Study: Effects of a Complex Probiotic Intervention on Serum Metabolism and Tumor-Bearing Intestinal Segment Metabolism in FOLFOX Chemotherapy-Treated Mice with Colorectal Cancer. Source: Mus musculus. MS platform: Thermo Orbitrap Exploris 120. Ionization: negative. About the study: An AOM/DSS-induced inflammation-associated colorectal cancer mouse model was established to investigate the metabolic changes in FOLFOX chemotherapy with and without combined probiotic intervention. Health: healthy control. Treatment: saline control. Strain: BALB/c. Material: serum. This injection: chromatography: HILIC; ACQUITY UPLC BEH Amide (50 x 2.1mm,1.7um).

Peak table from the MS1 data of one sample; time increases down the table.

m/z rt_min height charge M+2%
141.031 3.35 9.0e5 - -
109.445 3.35 8.2e5 - -
908.015 3.35 4.3e5 - -
76.256 3.35 3.5e5 - -
463.010 3.35 3.4e5 - -
553.010 3.35 3.2e5 - -
575.492 3.36 1.7e6 - -
72.999 3.36 1.6e6 - -
676.990 3.36 1.4e6 - -
1009.467 3.36 1.3e6 2 -
1050.467 3.36 1.3e6 - -
1132.470 3.36 1.3e6 - -
968.464 3.36 1.2e6 - -
1143.950 3.36 1.1e6 - -
1184.952 3.36 6.2e5 - -
1144.452 3.36 5.9e5 - -
77.555 3.36 5.0e5 - -
1164.984 3.36 4.9e5 - -
73.111 3.36 3.3e5 - -
845.461 3.37 1.8e6 2 -
979.944 3.37 1.8e6 - -
938.943 3.37 1.7e6 - -
635.987 3.37 1.6e6 - -
886.462 3.37 1.5e6 - -
1020.945 3.37 1.5e6 - -
1102.948 3.37 1.4e6 - -
927.464 3.37 1.4e6 2 -
1061.947 3.37 1.4e6 - -
628.474 3.37 1.3e6 - -
729.972 3.37 1.0e6 2 -
942.994 3.37 9.8e5 - -
553.985 3.37 9.3e5 - -
1062.450 3.37 8.5e5 - -
980.446 3.37 8.2e5 - -
722.457 3.37 7.9e5 - -
763.459 3.37 7.5e5 2 -
1103.451 3.37 7.1e5 - -
823.954 3.37 6.9e5 - -
939.446 3.37 6.5e5 - -
636.490 3.37 4.9e5 - -
417.035 3.37 3.3e5 - -
361.234 3.37 2.0e5 - -
688.970 3.38 1.6e6 - -
594.987 3.38 1.5e6 - -
897.942 3.38 1.5e6 1 -
856.940 3.38 1.4e6 - -
1032.926 3.38 1.3e6 - -
884.952 3.38 1.2e6 - -
950.923 3.38 1.2e6 1 -
606.968 3.38 1.1e6 2 -
815.940 3.38 1.1e6 - -
966.954 3.38 9.4e5 - -
770.973 3.38 9.4e5 2 -
1155.932 3.38 8.1e5 - -
700.950 3.38 7.8e5 - -
774.937 3.38 7.4e5 - -
898.444 3.38 7.3e5 2 -
782.954 3.38 7.3e5 2 -
389.998 3.38 6.8e5 - -
991.926 3.38 6.4e5 - -
648.471 3.38 5.7e5 - -
1048.957 3.38 5.0e5 - -
1073.928 3.38 4.8e5 2 -
857.443 3.38 4.5e5 - -
472.001 3.38 4.5e5 - -
221.065 3.38 3.6e5 - -
73.029 3.38 3.2e5 - -
951.426 3.38 3.0e5 2 -
103.039 3.38 2.6e5 - -
252.045 3.39 1.6e6 - -
545.970 3.39 1.0e6 - -
639.953 3.39 9.3e5 - -
604.014 3.39 9.0e5 - -
868.921 3.39 7.7e5 - -
909.922 3.39 6.9e5 1 -
456.043 3.39 6.7e5 - -
565.966 3.39 6.6e5 2 -
733.937 3.39 6.3e5 - -
179.055 3.39 5.8e5 - -
786.918 3.39 5.7e5 - -
538.046 3.39 5.5e5 - -
835.935 3.39 4.5e5 - -
876.936 3.39 3.6e5 - -
974.885 3.39 3.0e5 - -
601.485 3.39 2.6e5 - -
620.049 3.39 2.4e5 - -
294.067 3.40 1.6e6 - -
622.078 3.40 1.3e6 - -
728.041 3.40 1.3e6 - -
704.080 3.40 8.3e5 - -
215.039 3.40 8.2e5 - -
173.017 3.40 7.8e5 - -
810.044 3.40 6.8e5 - -
802.949 3.40 6.8e5 - -
741.952 3.40 6.0e5 - -
750.023 3.40 4.9e5 - -
119.016 3.40 4.4e5 - -
522.015 3.40 4.3e5 - -
659.949 3.40 4.1e5 - -
720.947 3.40 3.9e5 - -
374.040 3.40 3.6e5 - -
827.919 3.40 3.3e5 2 -
113.024 3.40 3.2e5 - -
640.455 3.40 3.1e5 - -
179.037 3.40 2.4e5 - -
646.039 3.41 1.4e6 - -
398.051 3.41 1.3e6 - -
480.054 3.41 1.2e6 - -
234.046 3.41 1.1e6 - -
316.049 3.41 1.1e6 - -
562.057 3.41 8.6e5 - -
152.043 3.41 8.1e5 - -
564.037 3.41 7.9e5 - -
263.096 3.41 6.2e5 - -
482.033 3.41 4.7e5 - -
692.935 3.41 3.8e5 - -
155.001 3.41 3.0e5 - -
156.990 3.41 2.2e5 - -
921.903 3.41 2.0e5 - -
112.051 3.41 1.8e5 - -
400.031 3.41 1.4e5 - -
754.436 3.41 9.0e4 - -
172.957 3.43 1.5e6 - -
598.952 3.43 1.1e6 - -
101.024 3.43 6.1e5 - -
196.993 3.43 4.7e5 - -
557.951 3.43 3.9e5 - -
618.948 3.43 3.6e5 - -
651.934 3.43 3.3e5 - -
577.946 3.43 2.9e5 - -
712.931 3.43 2.5e5 - -
504.969 3.43 2.4e5 - -
94.980 3.43 2.2e5 - -
87.008 3.43 2.1e5 - -
671.930 3.43 2.1e5 - -
908.913 3.43 1.7e5 - -
806.916 3.43 1.7e5 - -
826.910 3.43 1.6e5 - -
195.050 3.43 1.2e5 - -
129.019 3.43 1.1e5 - -
450.978 3.44 1.4e6 - -
368.975 3.44 9.6e5 1 -
704.916 3.44 4.1e5 - -
638.945 3.44 3.7e5 - -
745.917 3.44 2.4e5 - -
101.980 3.44 2.3e5 - -
663.915 3.44 2.0e5 - -
191.019 3.44 1.8e5 - -
630.929 3.44 1.8e5 2 -
892.883 3.44 1.8e5 - -
556.941 3.44 1.7e5 - -
724.913 3.44 1.6e5 - -
757.898 3.44 1.4e5 - -
851.882 3.44 1.2e5 - -
75.008 3.44 1.1e5 - -
765.914 3.44 1.1e5 - -
736.893 3.44 9.6e4 - -
114.055 3.44 9.6e4 - -
115.003 3.44 8.8e4 - -
72.993 3.44 7.2e4 - -
286.972 3.45 5.8e5 - -
516.949 3.45 5.2e5 - -
434.947 3.45 3.7e5 1 -
622.913 3.45 3.0e5 - -
253.216 3.45 2.4e5 - -
112.985 3.45 2.0e5 - -
610.933 3.45 2.0e5 - -
589.927 3.45 1.6e5 - -
810.881 3.45 1.5e5 1 -
716.896 3.45 1.4e5 - -
683.910 3.45 1.3e5 2 -
642.909 3.45 1.2e5 - -
662.906 3.45 1.2e5 - -
536.946 3.45 1.1e5 - -
777.894 3.45 8.0e4 - -
672.433 3.45 7.3e4 - -
580.903 3.45 7.2e4 - -
687.876 3.45 7.1e4 - -
90.027 3.45 6.1e4 - -
652.437 3.45 6.0e4 - -
871.878 3.45 4.9e4 - -
220.118 3.46 9.2e5 - -
146.082 3.46 3.9e5 - -
282.251 3.46 3.7e5 - -
130.087 3.46 1.8e5 - -
728.877 3.46 1.7e5 - -
569.931 3.46 1.6e5 - -
347.032 3.46 1.5e5 - -
302.121 3.46 1.5e5 - -
474.939 3.46 1.4e5 - -
540.911 3.46 1.4e5 - -
528.930 3.46 1.2e5 - -
123.902 3.46 1.1e5 - -
581.912 3.46 1.1e5 - -
834.841 3.46 1.0e5 - -
100.985 3.46 1.0e5 - -
822.861 3.46 6.8e4 - -
940.805 3.46 6.8e4 - -
789.876 3.46 6.6e4 - -
344.956 3.46 6.4e4 - -
793.841 3.46 6.1e4 - -
90.009 3.46 5.8e4 - -
842.857 3.46 5.5e4 - -
85.029 3.46 4.3e4 - -
846.822 3.46 4.2e4 - -
204.970 3.47 3.9e5 - -
352.944 3.47 2.8e5 - -
675.895 3.47 1.3e5 - -
392.936 3.47 1.2e5 - -
769.878 3.47 1.1e5 - -
695.892 3.47 1.1e5 - -
269.247 3.47 1.0e5 - -
646.874 3.47 8.9e4 - -
634.894 3.47 8.9e4 - -
227.201 3.47 8.7e4 - -
601.908 3.47 8.2e4 - -
426.959 3.47 8.2e4 - -
376.905 3.47 6.4e4 - -
916.844 3.47 6.3e4 - -
830.878 3.47 6.0e4 - -
748.874 3.47 5.8e4 - -
188.938 3.47 5.7e4 - -
740.858 3.47 5.4e4 - -
611.434 3.47 5.2e4 - -
560.907 3.47 5.2e4 - -
134.864 3.47 4.9e4 - -
858.804 3.47 4.7e4 - -
613.889 3.47 4.5e4 - -
887.825 3.47 4.4e4 - -
850.873 3.47 4.4e4 - -
199.169 3.47 3.2e4 - -
133.105 3.47 2.6e4 - -
201.025 3.48 2.1e5 - -
270.941 3.48 1.4e5 - -
310.933 3.48 8.7e4 - -
548.926 3.48 8.6e4 - -
654.890 3.48 8.0e4 - -
216.087 3.48 7.4e4 - -
458.908 3.48 6.7e4 - -
125.899 3.48 6.0e4 - -
164.977 3.48 5.9e4 - -
752.838 3.48 5.5e4 - -
564.872 3.48 5.4e4 - -
269.211 3.48 5.2e4 - -
112.040 3.48 3.7e4 - -
126.904 3.48 3.7e4 - -
328.235 3.48 3.7e4 - -
304.235 3.49 9.2e4 - -
337.093 3.49 8.5e4 - -
254.219 3.49 4.5e4 - -
228.931 3.49 3.7e4 - -
309.279 3.49 3.7e4 - -
960.805 3.49 3.0e4 - -
1063.812 3.49 2.7e4 - -
262.954 3.50 5.1e4 - -
146.957 3.50 4.0e4 - -
321.146 3.50 3.9e4 - -
157.123 3.50 2.7e4 - -
286.059 3.52 1.5e6 - -
239.076 3.52 4.4e5 - -
368.062 3.52 3.5e5 - -
180.059 3.52 3.3e4 - -
173.092 3.53 9.8e4 - -
307.263 3.53 2.1e4 - -
341.107 3.54 6.1e5 - -
121.029 3.54 4.3e5 1 -
249.996 3.54 4.3e5 - -
404.103 3.54 2.2e5 - -
401.128 3.54 1.6e5 - -
259.129 3.54 2.8e4 - -
247.021 3.54 2.6e4 - -
283.271 3.54 2.3e4 - -
626.936 3.56 2.1e4 - -
146.958 3.57 3.8e4 - -
614.929 3.57 3.4e4 - -
624.401 3.57 2.4e4 - -
472.002 3.57 2.2e4 - -
618.919 3.57 2.1e4 - -
194.905 3.58 8.3e4 - -
696.929 3.58 3.1e4 - -
224.022 3.60 1.1e5 - -
148.969 3.60 6.9e4 - -
971.483 3.60 3.5e4 1 -
299.100 3.61 1.1e5 - -
225.064 3.61 1.1e5 - -
630.958 3.62 5.5e4 - -
548.955 3.62 4.8e4 - -
495.964 3.62 3.5e4 - -
577.968 3.62 3.1e4 - -
654.919 3.62 2.4e4 - -
511.994 3.62 2.2e4 - -
159.066 3.63 5.8e4 - -
108.093 3.63 5.2e4 - -
458.188 3.63 2.9e4 - -
145.061 3.65 8.2e5 - -
337.093 3.65 1.2e5 - -
657.319 3.65 1.0e5 - -
150.030 3.65 6.9e4 - -
162.939 3.65 3.2e4 - -
345.068 3.66 3.5e4 - -
266.088 3.66 2.3e4 - -
165.005 3.67 4.0e4 - -
115.003 3.69 2.4e5 - -
661.039 3.69 6.8e4 - -
601.019 3.69 4.7e4 - -
683.021 3.69 4.2e4 - -
313.930 3.69 3.9e4 - -
167.931 3.69 2.8e4 - -
437.013 3.69 2.4e4 - -
232.978 3.69 2.2e4 - -
145.061 3.70 1.8e6 - -
391.070 3.70 7.6e4 - -
331.049 3.70 7.0e4 - -
579.037 3.70 6.8e4 1 -
577.057 3.70 5.4e4 - -
309.067 3.70 4.7e4 - -
497.034 3.70 4.1e4 - -
743.042 3.70 3.5e4 1 -
371.041 3.70 3.4e4 - -
677.012 3.70 3.2e4 - -
759.015 3.70 2.2e4 - -
593.031 3.70 2.1e4 - -
118.050 3.71 3.1e5 - -
413.052 3.71 9.9e4 1 -
495.055 3.71 9.4e4 1 -
249.046 3.71 8.3e4 - -
473.073 3.71 8.3e4 1 -
555.076 3.71 4.9e4 1 -
559.121 3.71 4.7e4 - -
477.118 3.71 4.4e4 - -
581.102 3.71 3.9e4 - -
499.100 3.71 3.3e4 - -
747.087 3.71 3.2e4 - -
511.028 3.71 3.0e4 - -
665.085 3.71 3.0e4 - -
637.078 3.71 2.8e4 1 -
663.105 3.71 2.6e4 - -
641.124 3.71 2.6e4 - -
429.025 3.71 2.5e4 - -
453.044 3.71 2.5e4 - -
698.995 3.71 2.3e4 - -
395.115 3.73 3.3e4 - -
215.032 3.74 1.5e5 - -
231.042 3.74 1.4e5 1 -
367.103 3.74 1.3e5 - -
487.176 3.74 9.4e4 - -
481.007 3.74 8.5e4 - -
668.087 3.74 5.8e4 - -
283.028 3.74 5.1e4 - -
305.067 3.74 2.8e4 - -
246.012 3.74 2.4e4 - -
313.111 3.75 1.5e6 1 2
171.005 3.75 1.0e6 - -
318.094 3.75 1.0e6 - -
284.097 3.75 9.8e5 - -
298.113 3.75 9.1e5 1 -
573.217 3.75 8.7e5 - -
402.163 3.75 7.1e5 1 -
256.094 3.75 6.6e5 - -
127.051 3.75 5.9e5 - -
428.107 3.75 5.2e5 - -
101.024 3.75 4.5e5 - -
253.008 3.75 4.2e5 1 -
280.235 3.75 4.1e5 - -
182.021 3.75 3.7e5 - -
398.119 3.75 3.7e5 1 -
197.021 3.75 3.6e5 - -
293.175 3.75 3.4e5 1 -
595.199 3.75 2.8e5 - -
135.029 3.75 2.8e5 - -
227.064 3.75 2.6e5 - -
74.024 3.75 2.2e5 - -
164.038 3.75 2.1e5 - -
167.043 3.75 2.0e5 - -
154.061 3.75 1.9e5 - -
128.035 3.75 1.8e5 - -
219.174 3.75 1.6e5 1 -
195.050 3.75 1.6e5 - -
88.040 3.75 1.6e5 - -
480.121 3.75 1.6e5 - -
192.987 3.75 1.4e5 - -
274.990 3.75 1.4e5 - -
327.232 3.75 1.3e5 - -
123.901 3.75 1.3e5 - -
677.202 3.75 1.2e5 - -
344.100 3.75 1.2e5 - -
399.003 3.75 1.2e5 - -
133.014 3.75 1.1e5 - -
112.985 3.75 1.0e5 - -
129.019 3.75 9.7e4 - -
218.139 3.75 9.7e4 - -
146.059 3.75 9.4e4 - -
339.056 3.75 9.2e4 - -
311.108 3.75 8.8e4 - -
338.097 3.75 8.2e4 - -
566.169 3.75 7.7e4 - -
85.029 3.75 7.3e4 - -
761.183 3.75 7.3e4 - -
484.166 3.75 7.3e4 - -
173.092 3.75 7.3e4 - -
